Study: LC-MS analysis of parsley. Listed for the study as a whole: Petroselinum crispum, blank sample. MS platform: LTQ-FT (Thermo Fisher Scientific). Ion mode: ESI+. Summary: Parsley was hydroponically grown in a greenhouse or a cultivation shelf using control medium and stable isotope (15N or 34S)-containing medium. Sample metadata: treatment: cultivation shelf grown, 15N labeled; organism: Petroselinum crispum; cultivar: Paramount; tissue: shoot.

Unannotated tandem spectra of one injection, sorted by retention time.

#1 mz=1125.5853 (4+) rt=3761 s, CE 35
              Mass  RelativeIntensity
=====================================
         1536.0363                999
         1535.2407                782
          714.5123                268
         1024.2124                250
          713.6746                185
          657.1476                174
         1379.4764                121
          870.4507                 96
         1537.0416                 84
         1427.9735                 72
         1380.3929                 54
         1592.5747                 54
          657.9651                 39
         1426.5260                 39
          648.5848                 33
          599.9761                 33
         1503.5223                 32
          704.9063                 32

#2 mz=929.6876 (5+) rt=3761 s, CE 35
              Mass  RelativeIntensity
=====================================
          949.0574                999
         1349.3668                989
          899.9478                892
          836.7928                801
          780.4353                606
          991.1780                586
         1006.3249                574
          837.6108                542
         1150.4490                527
          878.2088                522
          990.4410                502
          973.0169                481
          867.6441                443
          828.3804                439
         1028.9255                437
         1115.5271                420
          887.0142                389
          965.1754                383
          771.4479                373
          770.2953                354
          827.4755                336
          694.8469                330

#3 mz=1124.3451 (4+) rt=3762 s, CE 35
              Mass  RelativeIntensity
=====================================
         1534.4474                999
         1533.7161                746
         1535.2188                430
          713.6165                422
          656.8003                172
          657.5102                126
         1248.7897                116
         1023.4155                108
          705.0268                 93
          646.9047                 90
         1024.3326                 87
         1427.9872                 84
          999.0226                 82
          704.1709                 75
         1425.7587                 75
          656.0381                 69
          648.3935                 68
          596.5573                 63
          599.0686                 57
          386.0736                 53
         1046.6526                 49
          533.5316                 49

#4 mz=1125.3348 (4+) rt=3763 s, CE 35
              Mass  RelativeIntensity
=====================================
         1535.2032                999
         1536.0227                766
          714.1682                370
         1024.0090                212
         1534.4039                174
         1379.0958                125
          656.7327                118
          657.4579                115
          713.1174                100
         1062.1726                 87
         1379.8938                 70
         1426.7932                 59
          870.2238                 55
         1592.1948                 54
         1427.8203                 53
         1536.9774                 48
          704.7105                 44
          599.8948                 43
          648.3733                 38
         1592.8353                 36
          705.5400                 34
         1312.4629                 34

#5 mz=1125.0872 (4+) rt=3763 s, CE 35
              Mass  RelativeIntensity
=====================================
         1534.7094                999
         1535.4573                962
         1536.1932                370
         1024.1125                267
          713.8748                207
          714.5922                181
         1023.3025                172
          657.0069                152
          713.2734                148
         1379.0715                132
         1061.8765                124
          869.8806                121
         1534.0187                101
         1426.8409                 95
          704.7611                 85
         1379.8387                 80
         1429.0103                 71
         1427.7190                 70
         1378.3219                 60
         1591.6904                 55
         1425.6595                 51
          681.3892                 38

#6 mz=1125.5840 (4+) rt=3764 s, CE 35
              Mass  RelativeIntensity
=====================================
         1535.9061                999
         1535.1967                959
         1024.0269                333
          714.4905                311
         1536.5995                310
          713.7589                221
          657.1233                202
         1379.7843                200
         1024.8375                136
          705.2599                123
         1427.8395                122
          600.1838                 91
         1379.1028                 84
          870.7025                 71
         1428.9640                 63
         1592.8986                 63
         1062.0131                 61
          869.8082                 61
         1426.9747                 57
         1380.5597                 53
         1592.2753                 45
         1503.6270                 38

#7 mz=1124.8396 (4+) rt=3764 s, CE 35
              Mass  RelativeIntensity
=====================================
         1534.7460                999
         1535.6217                386
          714.0478                285
         1023.8810                156
          713.0630                109
         1533.8041                 91
          657.3960                 84
          656.6105                 67
         1379.4203                 65
         1023.2238                 61
         1536.4849                 59
         1591.8812                 54
          704.4158                 50
         1061.8628                 50
         1426.2482                 47
         1378.6853                 44
         1567.6550                 39
          869.6763                 35
         1396.2966                 34
          599.1188                 31

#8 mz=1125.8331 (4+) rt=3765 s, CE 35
              Mass  RelativeIntensity
=====================================
         1535.7133                999
         1536.3895                736
         1537.0773                535
          714.4655                290
          657.4039                256
         1024.2471                235
          715.1633                183
          713.8165                177
         1024.9539                119
         1379.5350                110
         1380.3107                 91
          870.5890                 77
         1427.7777                 73
         1534.8027                 70
         1381.0233                 69
         1593.6527                 67
          600.2069                 59
         1428.7529                 59
         1592.7539                 56
         1062.8087                 53
          705.2914                 51
         1426.7993                 45

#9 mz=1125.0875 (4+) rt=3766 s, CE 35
              Mass  RelativeIntensity
=====================================
         1535.1626                999
         1536.0084                385
          714.1349                353
         1023.6787                177
          657.0517                135
         1534.1139                133
         1379.5312                 93
          713.3312                 86
          870.1591                 59
         1378.7385                 50
          704.8578                 49
         1592.7455                 47
         1591.4679                 40
          715.0454                 37

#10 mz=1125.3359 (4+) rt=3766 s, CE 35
              Mass  RelativeIntensity
=====================================
         1536.0885                999
         1535.2919                870
         1534.6139                486
         1023.9463                325
          713.9169                256
          714.6509                234
          657.1144                160
         1379.1442                140
          713.2453                130
         1592.4823                111
          599.7871                107
         1427.7719                 92
         1379.9594                 85
         1426.6532                 81
          704.9658                 72
          600.4634                 64
          657.9818                 47
          656.2065                 45
          648.1624                 44
         1428.9972                 43
          542.5546                 40
         1503.4877                 40

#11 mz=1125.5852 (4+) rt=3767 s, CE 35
              Mass  RelativeIntensity
=====================================
         1535.6808                999
          714.5413                308
         1536.4968                293
         1024.4069                230
          656.9955                171
         1534.8209                161
          713.7462                158
         1380.0265                 86
         1427.7742                 67
         1379.1005                 63
          870.3574                 53
          648.1695                 51
         1426.5912                 44
         1023.6405                 41
         1428.9183                 41
          704.8438                 32
         1592.8871                 31

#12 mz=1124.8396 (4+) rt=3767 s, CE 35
              Mass  RelativeIntensity
=====================================
         1534.7091                999
         1535.5118                648
          713.7224                377
         1533.9332                276
         1023.5251                245
          714.3981                244
          657.0201                194
          655.9988                167
         1378.5442                134
         1536.4208                132
         1592.1963                119
          712.6259                 85
         1379.4677                 74
          647.8054                 60
          704.5406                 58
          590.0093                 51
          648.5406                 49
          542.2075                 45
         1429.0519                 41
         1236.9998                 38
         1313.6683                 37
          680.6153                 36

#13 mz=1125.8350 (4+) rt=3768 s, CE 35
              Mass  RelativeIntensity
=====================================
         1536.1200                999
         1537.0084                506
          714.2023                331
         1535.2369                244
         1024.2627                164
          715.0695                159
         1380.1190                138
          657.3566                104
         1025.0112                 98
         1427.7968                 68
          656.7337                 61
          657.9761                 61
          705.2278                 60
          870.7737                 51
         1593.6212                 46
         1426.8920                 46
          648.2308                 44
          600.6244                 43
         1592.6771                 42
         1062.4675                 41
         1379.0865                 40
         1428.8196                 35

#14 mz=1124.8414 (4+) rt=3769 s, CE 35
              Mass  RelativeIntensity
=====================================
         1534.5287                999
         1535.4182                720
          713.9102                252
         1023.5148                190
          714.6162                130
          656.5609                124
          713.1727                122
         1378.3057                102
         1426.8129                 80
          657.2553                 75
         1591.5675                 67
         1379.4056                 63
         1592.4598                 54
         1425.8597                 47
         1061.3123                 44
          599.5287                 43
          870.2771                 42
         1503.5590                 40
          647.5135                 35
         1485.4017                 34
         1428.9667                 33
          705.4678                 30

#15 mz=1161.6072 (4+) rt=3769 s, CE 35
              Mass  RelativeIntensity
=====================================
         1349.5222                999
         1435.2451                538
         1348.6447                505
          973.3795                458
          972.4598                307
          936.7174                267
         1485.5229                229
          886.7367                211
         1385.9554                199
          887.5179                193
         1384.7191                148
          937.5266                138
         1385.3226                114
          780.5007                106
          836.9812                101
         1434.4169                 91
          836.1667                 86
         1541.8280                 82
         1626.7842                 81
          878.3771                 73
         1484.8427                 72
          915.6571                 67

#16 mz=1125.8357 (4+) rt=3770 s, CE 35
              Mass  RelativeIntensity
=====================================
         1535.7423                999
         1536.4279                431
         1537.0797                350
          714.5642                329
         1024.0765                185
          657.2345                166
         1534.9493                165
          713.8091                134
         1024.9360                119
         1380.0856                107
         1427.7611                 86
         1379.3654                 67
         1592.5499                 62
          705.2640                 60
          870.2563                 59
         1380.7388                 57
         1593.4039                 42
         1428.9283                 41
         1430.0204                 40
          648.5741                 39
          658.0431                 37
         1062.3376                 36

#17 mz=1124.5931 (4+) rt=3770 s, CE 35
              Mass  RelativeIntensity
=====================================
         1534.6769                999
         1533.8497                269
         1023.2291                253
          714.0714                239
          713.3147                208
          656.2253                171
         1535.4076                161
          869.3960                117
         1379.2186                105
         1023.9065                 68
          656.9724                 64
         1427.8248                 58
         1425.8047                 54
         1061.5276                 49
         1536.0411                 46
          795.0259                 42
          655.6121                 41
         1592.0472                 35
          647.4848                 34
         1392.5985                 33
          662.6199                 31
          595.2791                 31

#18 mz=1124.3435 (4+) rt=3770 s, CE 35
              Mass  RelativeIntensity
=====================================
         1534.6744                999
         1533.6815                923
          713.4479                298
         1535.4945                268
         1023.7726                169
          868.8838                151
          599.3989                131
          714.0802                117
         1061.8802                117
         1137.2595                108
          600.2983                105
         1107.9249                101
         1378.8519                 93
         1022.7668                 92
          745.0254                 91
         1191.7311                 86
         1591.3619                 82
          704.9925                 70
          870.0955                 68
         1425.5172                 68
          612.1654                 66
          543.3553                 65

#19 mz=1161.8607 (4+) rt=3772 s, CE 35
              Mass  RelativeIntensity
=====================================
         1349.4474                999
         1385.4727                362
          972.8262                338
          973.6274                272
         1435.5901                268
          887.1940                221
         1485.3715                197
         1350.5070                186
          837.0964                156
          936.7269                155
         1542.2369                125
         1434.7048                119
         1486.0787                116
          937.4376                110
         1348.5035                110
         1436.4127                 90
         1386.3726                 85
          923.2842                 79
          780.4888                 77
         1627.5201                 65
         1384.6007                 63
          779.6397                 62

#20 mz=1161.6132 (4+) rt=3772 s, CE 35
              Mass  RelativeIntensity
=====================================
         1349.5825                999
         1348.7677                418
         1385.1427                417
          973.1780                403
         1435.4230                362
          887.1476                285
          972.3413                279
          936.7803                269
         1485.1200                239
         1434.7340                174
          937.6062                120
         1542.2303                106
         1384.3208                104
         1348.1227                100
          886.3549                 95
          780.4384                 93
          836.6364                 93
         1386.1414                 81
          779.6445                 78
          974.0076                 77
          837.3657                 70
          694.8081                 55

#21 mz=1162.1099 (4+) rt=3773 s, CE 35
              Mass  RelativeIntensity
=====================================
         1349.5532                999
         1385.6344                462
         1436.0143                379
          937.1779                326
          972.7911                320
          973.4901                282
         1435.1644                271
         1350.5348                237
         1486.0536                234
          886.8853                225
          837.0944                197
          887.6436                178
         1348.6644                133
          974.1626                115
         1543.0157                 99
          780.1321                 97
         1485.0414                 92
         1542.2151                 85
         1386.7214                 71
          938.0638                 67
          837.9526                 61
         1627.4369                 56

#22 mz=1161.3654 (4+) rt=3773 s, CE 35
              Mass  RelativeIntensity
=====================================
         1349.6056                999
         1348.8311                846
         1384.9081                652
         1348.1565                562
          936.8633                553
         1435.1210                506
          973.3645                460
          972.5195                448
          886.8701                277
         1484.7814                243
         1385.8004                222
          836.5601                200
         1434.1642                193
          837.4734                152
         1541.7113                150
          971.6202                148
         1485.6770                147
          779.5707                142
          887.6754                137
          780.4552                123
         1626.6454                123
         1542.6757                 98

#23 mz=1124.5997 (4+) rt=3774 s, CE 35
              Mass  RelativeIntensity
=====================================
         1534.5167                999
         1533.5870                456
         1535.3635                295
          713.3584                276
         1023.1024                258
         1536.0370                194
          714.1724                170
         1378.5800                152
          657.0536                129
          869.5780                 86
          656.1538                 86
         1427.1324                 76
         1024.0232                 75
         1591.7427                 72
         1590.9205                 66
         1060.8450                 66
          704.4634                 63
         1424.6110                 54
         1084.6692                 36
         1062.3938                 34
          648.4705                 33
          590.8370                 30

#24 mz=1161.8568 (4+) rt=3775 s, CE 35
              Mass  RelativeIntensity
=====================================
         1349.1392                999
         1385.4067                644
         1349.9807                641
          973.6017                461
          972.7667                444
         1435.6173                433
          887.1227                389
          937.6459                361
          936.7313                262
         1434.8497                202
         1485.4458                188
         1542.1815                129
          780.2307                128
          836.7100                110
          837.3889                104
         1543.0741                 92
         1348.1207                 80
         1484.7440                 61
         1386.5282                 61
         1627.1957                 59
         1486.0604                 58
          949.5128                 57

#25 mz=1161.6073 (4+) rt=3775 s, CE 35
              Mass  RelativeIntensity
=====================================
         1348.6112                999
         1349.2875                746
          973.2062                611
         1435.2073                609
          972.3436                546
         1350.0068                519
         1385.4176                450
         1485.5438                405
          936.9373                374
         1384.6449                311
          886.6553                301
          887.5382                295
          836.4149                260
          936.2173                219
          937.6302                216
          779.8290                212
         1542.1169                211
          837.2084                204
         1484.6234                185
         1435.9640                185
         1386.3530                133
         1434.2582                132

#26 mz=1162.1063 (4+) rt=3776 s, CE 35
              Mass  RelativeIntensity
=====================================
         1349.0670                999
          973.2208                935
         1349.8163                844
         1350.5155                553
         1436.0759                455
          937.6091                412
         1435.2142                409
         1385.7418                350
         1385.0884                350
         1485.9093                313
          936.8105                309
         1386.3909                308
          887.5468                279
          886.7487                227
         1485.1512                203
          780.6268                184
          974.1593                171
          779.7677                133
          836.8517                132
          837.4955                132
          916.2909                131
          972.3278                128

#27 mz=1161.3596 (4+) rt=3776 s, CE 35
              Mass  RelativeIntensity
=====================================
         1348.6334                999
         1349.3945                799
         1385.3490                681
          973.0143                623
         1434.6578                569
          937.3265                507
          886.6807                463
          972.2150                403
         1484.4424                365
         1435.4248                329
          936.2654                327
         1384.2950                216
         1542.7021                201
         1691.6259                195
          836.5640                187
          887.5594                180
         1347.6434                156
         1541.6134                154
         1485.5015                149
         1626.5009                132
          827.9866                130
         1316.2268                111

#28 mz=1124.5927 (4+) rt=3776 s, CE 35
              Mass  RelativeIntensity
=====================================
         1535.1456                999
         1534.2211                620
          713.1539                277
          713.9797                219
         1023.2747                179
          656.5104                125
         1379.1368                115
         1024.4661                 76
         1426.7379                 73
          704.0506                 65
          599.9397                 58
          704.9745                 53
         1591.5084                 50
          657.2567                 47
         1427.4207                 38
          744.9607                 37
          542.6869                 35
          655.2752                 34
         1590.9039                 31

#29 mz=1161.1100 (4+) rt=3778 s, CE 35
              Mass  RelativeIntensity
=====================================
         1349.0317                999
         1349.9644                893
          972.7480                586
         1385.5905                475
          937.2170                435
         1435.1454                432
          973.6854                375
         1485.6332                328
         1436.0236                318
          886.9039                213
         1384.7062                175
          887.7563                174
         1484.7363                161
          836.7423                160
         1542.1135                142
          837.6978                133
          779.8310                130
         1627.6969                124
          695.1847                 96
          780.6676                 87
         1542.9471                 83
          936.1920                 77

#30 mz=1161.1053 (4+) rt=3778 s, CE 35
              Mass  RelativeIntensity
=====================================
         1349.8480                999
         1435.6292                337
         1348.9036                329
          973.4987                326
          937.3392                296
         1385.9628                269
          972.8096                218
         1385.1674                197
         1485.9604                178
          837.6918                131
          886.8407                130
          887.6373                116
         1485.1061                104
         1436.5697                 80
          974.2877                 77
          836.6759                 73
          936.5782                 67
          780.2889                 59
         1542.1177                 52
          938.2834                 49
         1434.7301                 48
         1542.8022                 47

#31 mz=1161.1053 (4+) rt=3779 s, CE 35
              Mass  RelativeIntensity
=====================================
         1348.7006                999
         1349.5645                614
         1434.6740                482
          972.7178                374
         1385.4930                372
         1384.5699                365
         1484.3854                318
          936.3077                246
         1347.8177                235
          836.5653                208
         1485.4373                198
          886.8069                193
          887.5062                146
         1435.6073                141
          937.0565                139
         1542.1339                134
          886.1649                129
          971.9949                112
          973.5227                107
         1598.9403                106
         1541.3870                104
          837.4526                103

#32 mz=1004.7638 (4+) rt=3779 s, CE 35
              Mass  RelativeIntensity
=====================================
          917.4567                999
         1090.6891                672
         1226.9597                638
          867.6190                602
         1198.2982                586
         1140.9181                424
         1091.6864                405
         1227.7367                313
          781.7266                304
          922.6102                294
          810.5950                246
         1383.2029                232
         1016.6465                227
          866.1965                201
         1249.3185                180
         1226.0525                166
          780.8663                156
         1141.5774                144
          509.4940                135
         1142.5310                130
          939.8788                125
         1230.5920                121

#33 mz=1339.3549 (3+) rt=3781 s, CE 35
              Mass  RelativeIntensity
=====================================
         1633.6193                999
         1490.0514                389
         1383.0983                345
         1490.9341                339
         1383.9373                300
         1433.2328                170
         1434.0051                137
         1138.6901                 58
         1226.9971                 57
         1017.3773                 48
         1227.8029                 47
         1231.6255                 42
         1035.4872                 42
         1584.6460                 38
         1249.5906                 35
          731.3497                 32
         1432.5903                 32
         1708.0582                 32
         1149.5487                 30

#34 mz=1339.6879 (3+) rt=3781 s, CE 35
              Mass  RelativeIntensity
=====================================
         1633.8572                999
         1491.1036                516
         1383.8230                282
         1383.1575                269
         1490.1393                248
         1434.1029                237
         1384.4901                209
         1433.1517                122
         1227.5695                 84
         1249.5455                 62
         1707.6743                 54
         1017.4128                 49
         1231.5664                 46
         1035.6012                 44
         1584.5541                 37
         1540.9677                 37
         1138.8071                 36
         1766.0663                 36
         1632.5167                 30

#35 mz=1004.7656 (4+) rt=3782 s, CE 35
              Mass  RelativeIntensity
=====================================
         1090.9937                999
          917.6785                737
         1226.8448                412
          867.4690                236
         1140.9065                233
         1141.6646                206
         1035.3429                165
         1382.9578                160
          922.6493                153
         1383.9290                152
          810.6569                132
          986.4266                117
          956.0410                116
          937.1202                106
         1227.4719                103
          914.3204                101
         1248.5669                 94
         1199.0186                 90
         1225.9723                 90
          870.3573                 87
         1249.3671                 85
          817.4446                 83

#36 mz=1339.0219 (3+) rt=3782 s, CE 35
              Mass  RelativeIntensity
=====================================
         1633.4777                999
         1490.4849                734
         1383.1002                660
         1632.7087                447
         1489.5776                298
         1384.0287                252
         1433.2695                215
         1432.4974                118
         1433.8827                114
         1632.1083                103
         1226.8369                 90
         1249.6395                 89
         1382.3379                 75
         1707.3823                 64
         1231.6257                 62
         1035.4749                 61
         1227.7312                 60
         1138.6506                 60
         1248.7328                 55
         1017.5159                 46
         1090.8575                 43
         1765.3967                 39

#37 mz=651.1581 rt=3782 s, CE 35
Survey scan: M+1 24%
              Mass  RelativeIntensity
=====================================
          271.1057                999
          519.2314                690
          565.1910                 72
          433.1602                 44

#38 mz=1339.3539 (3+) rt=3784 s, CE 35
              Mass  RelativeIntensity
=====================================
         1490.7533                999
         1633.2974                937
         1384.0181                734
         1634.1068                713
         1383.1830                406
         1489.8304                340
         1433.4131                297
         1434.0302                233
         1382.5203                150
         1632.5103                146
         1227.7654                118
         1432.7760                116
         1226.9961                114
         1017.3918                105
         1249.7119                102
         1138.6931                101
         1035.4377                 83
         1231.5522                 82
         1707.9911                 81
         1765.6122                 70
          731.2469                 65
         1091.4414                 65

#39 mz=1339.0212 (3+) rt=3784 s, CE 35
              Mass  RelativeIntensity
=====================================
         1490.2549                999
         1633.5438                743
         1383.1501                677
         1632.7357                526
         1433.2079                362
         1384.0071                224
         1382.1664                100
         1707.1627                 90
         1227.4714                 88
         1249.5308                 83
         1434.0865                 74
         1035.4683                 66
         1138.4711                 64
         1231.6030                 63
         1017.5118                 53
         1584.4728                 53
         1248.4908                 49
         1226.5229                 46
         1432.3979                 45
         1034.4019                 40
         1090.8651                 38
          731.3461                 35

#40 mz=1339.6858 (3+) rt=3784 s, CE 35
              Mass  RelativeIntensity
=====================================
         1634.1799                999
         1383.5892                912
         1491.0048                776
         1633.2452                642
         1490.1569                511
         1434.1583                367
         1384.5591                264
         1433.2418                211
         1017.4542                107
         1382.6633                100
         1227.6365                 97
         1249.6016                 96
         1707.8070                 90
         1035.5112                 88
         1139.0742                 85
         1492.1003                 80
         1231.6127                 77
         1091.4370                 68
         1226.9260                 56
          749.4234                 50
         1765.3977                 50
         1149.5913                 50

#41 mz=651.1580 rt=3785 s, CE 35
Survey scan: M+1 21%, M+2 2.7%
              Mass  RelativeIntensity
=====================================
          271.0601                999
          519.2297                663
          433.2390                 59
          565.2493                 48
          475.2241                 33

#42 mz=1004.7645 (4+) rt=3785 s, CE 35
              Mass  RelativeIntensity
=====================================
          917.3480                999
         1091.4880                955
         1090.7124                595
          922.4802                466
         1141.3037                332
          894.2454                277
         1227.1814                262
          674.2546                215
         1383.9053                167
          707.1543                161
         1198.4515                150
         1152.0674                149
          968.1371                132
          782.0099                127
          851.7439                126
          699.4584                120
          855.4733                108
         1250.4180                102
          866.4138                 96
          813.7410                 90
         1092.4851                 90
          870.7377                 84

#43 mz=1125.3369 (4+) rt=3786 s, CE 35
              Mass  RelativeIntensity
=====================================
         1535.4330                999
         1024.0598                178
          713.8295                168
          714.5337                159
          657.3787                 97
         1534.3314                 84
         1536.5621                 75
          656.6265                 67
         1592.2400                 66
         1379.1617                 64
         1379.8568                 50
          870.1230                 44
         1426.7526                 37
          648.3132                 33

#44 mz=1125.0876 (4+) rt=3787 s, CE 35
              Mass  RelativeIntensity
=====================================
         1535.3958                999
          714.1578                203
         1534.5077                153
         1023.8940                152
          713.4302                 97
         1379.4510                 76
          656.8484                 52
         1426.7977                 44
         1061.9532                 43
         1378.5785                 42
          704.7707                 32
         1592.5438                 31

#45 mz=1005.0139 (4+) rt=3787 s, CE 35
              Mass  RelativeIntensity
=====================================
         1091.6495                999
         1141.6042                498
          917.2596                490
         1227.6611                307
          810.5262                201
          867.5044                192
         1226.9036                185
          922.7140                176
         1228.4290                165
          781.4541                158
         1017.5259                150
         1383.9652                134
         1198.8679                 98
          749.5903                 91
          918.0754                 81
         1140.8135                 73
         1249.7891                 71
          731.1351                 57
          782.1943                 57
         1249.0876                 56
          923.4160                 55
          955.9177                 54

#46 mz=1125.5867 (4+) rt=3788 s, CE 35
              Mass  RelativeIntensity
=====================================
         1536.1154                999
         1535.2058                840
          714.5477                248
          713.9247                228
          657.2372                208
         1023.8569                151
         1024.5376                120
         1379.0500                 95
          713.2565                 69
         1379.9200                 65
         1592.6178                 62
         1427.7955                 58
         1062.0281                 54
          704.8746                 51
         1426.8105                 43
          869.8970                 41
          600.3758                 40
          656.2341                 35
          705.6096                 32
         1429.7869                 31

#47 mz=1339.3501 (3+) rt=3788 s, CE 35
              Mass  RelativeIntensity
=====================================
         1633.1555                999
         1634.0317                723
         1490.2429                676
         1383.1139                667
         1490.9784                468
         1383.7727                415
         1433.3038                232
         1434.0022                214
         1227.2555                180
         1384.4296                153
         1432.6373                126
         1489.5094                103
         1249.5815                 99
         1707.2544                 81
         1035.4647                 80
         1231.5411                 69
         1017.4191                 68
         1765.5150                 65
         1540.2119                 61
         1707.9739                 58
         1139.1643                 54
         1248.4971                 49

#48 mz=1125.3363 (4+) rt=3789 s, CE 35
              Mass  RelativeIntensity
=====================================
         1535.7483                999
         1534.7191                371
          713.7446                263
         1023.7859                179
          714.5370                161
         1379.4894                137
          656.9897                124
         1024.4797                 88
          600.0052                 65
         1427.7848                 59
         1426.7618                 59
         1592.2582                 48
         1378.6685                 44
          870.5665                 43
          869.7068                 41
         1061.9998                 34

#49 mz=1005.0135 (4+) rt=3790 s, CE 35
              Mass  RelativeIntensity
=====================================
          917.6696                999
         1091.3574                923
         1141.2516                801
         1142.0751                727
         1092.1603                698
          916.7887                680
          922.7035                642
         1227.5571                525
          809.7460                449
          781.3424                302
         1226.5653                299
         1228.2854                268
          782.0596                264
         1384.0397                235
         1198.8696                221
         1149.4038                199
          923.4305                198
         1179.5271                178
         1017.5182                170
          731.8259                154
          978.3279                149
          868.0077                145

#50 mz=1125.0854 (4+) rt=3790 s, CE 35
              Mass  RelativeIntensity
=====================================
         1535.4750                999
         1534.7255                698
          713.9867                463
          657.0834                194
         1023.6479                162
         1536.4366                111
         1379.5259                107
          656.1482                 90
         1534.0740                 85
         1378.6471                 83
         1024.5000                 63
         1592.3866                 62
         1061.9049                 47
          704.8630                 47
          869.7864                 39
          704.1593                 37
          647.4416                 36
         1426.7960                 34
          714.9244                 33

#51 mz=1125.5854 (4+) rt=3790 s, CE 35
              Mass  RelativeIntensity
=====================================
         1536.1901                999
         1535.1976                879
          713.8184                249
         1024.0857                222
          714.4325                197
          657.5251                135
         1379.1049                122
          656.6887                105
         1380.0367                 89
          705.1609                 75
         1427.8164                 71
          715.1176                 54
         1062.1838                 53
         1426.8447                 52
         1592.4073                 52
          870.5264                 48
         1593.1298                 43
          869.8729                 43
         1024.8748                 36
          600.4972                 35
         1503.4594                 34

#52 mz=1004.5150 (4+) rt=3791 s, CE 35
              Mass  RelativeIntensity
=====================================
          922.2584                999
         1227.1416                991
          916.8026                962
         1141.4581                937
         1383.3036                660
          955.5881                609
         1258.7084                583
          747.9835                567
          717.4819                563
         1225.9255                560
         1017.0988                509
         1091.2025                508
          713.1630                458
         1035.6389                381
          917.6812                381
         1091.9694                379
          944.9608                379
          737.9076                358
          868.0834                341
         1443.8292                330
          890.4210                329
          987.9700                328

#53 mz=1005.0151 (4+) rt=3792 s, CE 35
              Mass  RelativeIntensity
=====================================
         1091.7052                999
         1141.4996                891
          917.5305                862
          923.0934                455
          867.3022                427
         1142.3459                370
         1227.4723                366
         1090.9785                365
          918.4949                253
         1228.1899                206
          780.8389                195
         1383.4030                137
          760.9238                104
         1080.5997                 97
          985.2344                 90
          665.9584                 83
          858.5823                 83
          810.7664                 79
          560.0775                 74
          922.3250                 73
          895.6652                 69
          851.9282                 68

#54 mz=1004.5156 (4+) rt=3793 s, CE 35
              Mass  RelativeIntensity
=====================================
         1091.0000                999
         1091.6473                655
          916.3973                441
          922.1747                378
          986.5554                339
          917.4490                338
          895.3488                320
          920.1254                301
          927.8325                273
         1226.1558                267
          946.1821                235
         1227.2704                217
          918.2035                198
          867.3604                170
          922.8651                160
         1080.4755                150
         1088.9624                150
          826.7765                142
          291.1175                141
         1017.3180                133
          733.5126                132
         1382.3385                132

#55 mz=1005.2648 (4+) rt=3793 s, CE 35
              Mass  RelativeIntensity
=====================================
          917.6063                999
         1091.4988                754
         1141.7876                732
         1092.3524                584
         1228.2177                574
          922.9418                500
         1227.4666                400
          781.6306                385
         1198.8883                383
         1142.8555                256
          867.4679                229
         1384.1261                224
         1249.6094                174
         1017.6802                165
          991.8325                130
         1141.0254                119
         1228.9106                106
          923.6211                 96
         1231.7245                 95
          811.1989                 94
         1250.5159                 89
          918.5101                 86

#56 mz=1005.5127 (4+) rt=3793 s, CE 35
              Mass  RelativeIntensity
=====================================
         1092.3445                999
         1091.4358                749
         1141.9165                676
          923.2767                591
          917.2225                534
          918.2411                457
         1227.4840                430
         1228.2019                280
         1383.9934                264
          867.2284                206
         1199.4158                192
          810.3523                179
          867.9760                170
         1228.8826                169
          781.7296                157
          781.0848                140
         1140.8110                137
         1384.8241                127
         1198.6719                125
         1017.8746                114
         1250.5610                108
         1143.0741                101

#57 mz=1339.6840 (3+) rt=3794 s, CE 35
              Mass  RelativeIntensity
=====================================
         1490.8562                999
         1633.9225                639
         1633.2374                625
         1383.7965                452
         1383.1815                439
         1434.0089                377
         1634.6283                302
         1384.4923                278
         1433.1178                173
         1227.6155                146
         1489.7588                123
         1707.8533                120
         1035.4926                 94
         1249.6421                 74
         1017.5360                 67
         1231.5708                 60
         1139.3622                 53
          731.2947                 50
         1584.7169                 45
         1091.4508                 43
         1149.4624                 41
         1248.7030                 41

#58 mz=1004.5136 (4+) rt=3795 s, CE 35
              Mass  RelativeIntensity
=====================================
         1091.1167                999
         1140.7817                961
          810.3068                715
         1227.1528                582
          917.6742                573
          908.1396                479
         1141.6476                460
          922.5474                453
         1090.3279                446
          917.0195                403
          781.7467                399
          625.2487                338
          910.5730                320
         1197.9619                318
          866.5692                213
          983.9347                200
         1249.2507                186
          987.6057                186
         1432.9730                186
          991.7750                173
          867.4597                172
          865.9200                160

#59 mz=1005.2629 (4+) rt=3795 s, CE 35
              Mass  RelativeIntensity
=====================================
         1091.5730                999
         1141.7484                755
         1227.8984                693
         1092.3444                652
          917.2106                485
          918.1998                363
          923.1700                359
          867.6702                296
         1142.7600                252
         1383.8070                214
         1228.8870                206
         1249.5525                199
         1198.5623                161
         1384.8938                149
          781.1483                133
          781.8256                 98
          991.1652                 83
          731.2515                 81
          928.7617                 80
          810.4336                 78
          911.1797                 72
         1017.6124                 72

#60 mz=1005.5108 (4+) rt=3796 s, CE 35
              Mass  RelativeIntensity
=====================================
         1091.4818                999
         1092.3835                840
         1141.8584                769
          917.4253                704
         1228.3726                579
          918.1057                542
          867.4359                425
          923.4016                421
         1227.4844                351
         1384.5046                255
          922.7991                240
         1199.2722                199
         1142.7726                187
          781.1667                178
          810.4637                159
          781.9506                133
          991.6733                130
         1249.5564                128
         1198.4408                118
         1383.5836                117
         1229.4064                104
         1093.2419                 92

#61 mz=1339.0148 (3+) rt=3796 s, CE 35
              Mass  RelativeIntensity
=====================================
         1383.2520                999
         1633.5862                993
         1490.5107                803
         1632.7285                435
         1433.4540                354
         1489.5043                247
         1432.6766                142
         1226.9752                109
         1035.5488                 66
         1227.7502                 61
         1017.4127                 61
         1707.4288                 49
         1765.2362                 48
         1231.6443                 47
         1249.6353                 46
         1248.8773                 46
          749.3864                 44
         1091.1232                 44
         1230.6056                 42
         1539.8590                 41
         1138.8494                 40
         1034.5203                 39

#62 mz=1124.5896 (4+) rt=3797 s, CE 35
              Mass  RelativeIntensity
=====================================
         1534.7664                999
         1535.5382                912
          714.1122                423
         1024.0752                245
          656.6691                202
          713.2594                190
         1534.0005                136
         1023.3582                136
         1379.2180                122
         1378.4766                105
         1425.8439                 86
          869.8257                 79
         1426.8262                 77
         1427.8917                 73
         1536.3893                 72
          657.4749                 71
         1061.8403                 65
         1379.9572                 64
         1429.1271                 56
          704.9064                 50
          599.7755                 49
         1591.8590                 40

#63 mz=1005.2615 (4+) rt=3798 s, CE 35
              Mass  RelativeIntensity
=====================================
         1091.8567                999
         1141.6206                757
          917.5690                599
         1227.5969                371
          867.7615                320
         1228.4791                236
          922.8256                220
         1091.0449                213
         1142.7057                160
         1383.9749                141
         1198.7906                135
          781.9750                126
          781.1589                121
          918.5679                108
         1092.7368                 96
          956.2211                 95
         1384.7203                 93
         1249.4460                 89
          866.8184                 77
         1383.1238                 73
         1250.6758                 71
          923.4978                 69
